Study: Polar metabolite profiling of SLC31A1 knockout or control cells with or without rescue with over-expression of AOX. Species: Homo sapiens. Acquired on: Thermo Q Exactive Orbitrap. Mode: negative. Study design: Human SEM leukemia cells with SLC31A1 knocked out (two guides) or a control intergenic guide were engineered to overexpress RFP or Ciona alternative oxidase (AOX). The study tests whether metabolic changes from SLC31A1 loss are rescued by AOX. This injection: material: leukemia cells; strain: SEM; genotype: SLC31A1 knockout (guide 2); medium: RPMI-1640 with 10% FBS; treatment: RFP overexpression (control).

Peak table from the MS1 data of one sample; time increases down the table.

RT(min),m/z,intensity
11.30,285.026,7.3e5
11.30,193.036,4.6e5
11.30,439.034,1.7e5
11.30,241.036,1.2e5
11.30,134.047,1.1e5
11.30,541.085,1.0e5
11.30,643.121,9.7e4
11.30,188.020,8.2e4
11.32,336.026,1.0e5
11.33,87.009,1.0e6
11.33,424.043,8.4e5
11.33,337.022,5.1e5
11.33,197.978,2.8e5
11.33,237.025,1.5e5
11.33,153.992,1.5e5
11.33,185.987,1.1e5
11.33,149.046,9.2e4
11.33,166.055,8.4e4
11.33,144.031,8.0e4
11.33,439.054,7.7e4
11.35,485.060,4.2e5
11.35,380.053,3.0e5
11.35,409.100,1.4e6
11.35,381.049,1.3e6
11.35,301.021,3.4e5
11.35,153.990,2.0e5
11.35,477.070,2.0e5
11.35,417.053,1.9e5
11.35,126.020,1.6e5
11.35,484.063,1.5e5
11.35,391.053,1.3e5
11.35,497.059,1.3e5
11.35,338.967,1.3e5
11.35,197.999,1.1e5
11.35,371.539,1.0e5
11.35,164.984,1.0e5
11.35,744.088,9.7e4
11.35,153.946,9.3e4
11.35,390.982,7.9e4
11.35,440.999,7.6e4
11.35,499.054,7.5e4
11.37,426.058,6.5e5
11.38,304.996,8.9e5
11.38,100.988,7.7e5
11.38,362.085,4.1e5
11.38,441.051,3.7e5
11.38,245.030,2.6e5
11.38,304.000,2.5e5
11.38,505.084,2.2e5
11.38,365.018,2.2e5
11.38,443.014,1.4e5
11.38,161.027,1.4e5
11.38,381.079,1.4e5
11.38,169.014,1.3e5
11.38,375.058,1.2e5
11.38,179.020,1.2e5
11.38,439.022,1.1e5
11.38,399.058,1.1e5
11.38,157.087,1.0e5
11.38,84.009,9.6e4
11.38,397.043,9.5e4
11.38,364.022,7.7e4
11.40,233.011,2.0e5
11.40,418.960,1.2e5
11.40,155.035,1.3e5
11.40,345.059,1.2e5
11.40,320.995,1.2e5
11.40,130.966,9.7e4
11.40,165.096,8.9e4
11.40,318.979,8.2e4
11.42,257.982,3.5e5
11.42,410.991,1.7e5
11.43,112.988,3.2e5
11.43,215.056,2.5e5
11.43,89.010,2.4e5
11.43,88.966,2.2e5
11.43,340.983,2.2e5
11.43,165.048,2.2e5
11.43,336.058,1.8e5
11.43,165.047,1.8e5
11.43,197.911,8.8e4
11.43,88.981,8.6e4
11.43,131.999,7.8e4
11.45,322.971,2.7e5
11.45,221.939,1.7e5
11.45,277.018,9.9e4
11.45,651.078,9.1e4
11.45,148.955,1.4e6
11.45,306.016,1.4e6
11.45,298.917,1.2e6
11.45,128.968,6.8e5
11.45,263.022,4.1e5
11.45,290.948,3.8e5
11.45,132.995,2.6e5
11.45,235.027,2.3e5
11.45,245.011,2.2e5
11.45,467.086,2.2e5
11.45,254.991,2.0e5
11.45,204.980,1.9e5
11.45,201.041,1.9e5
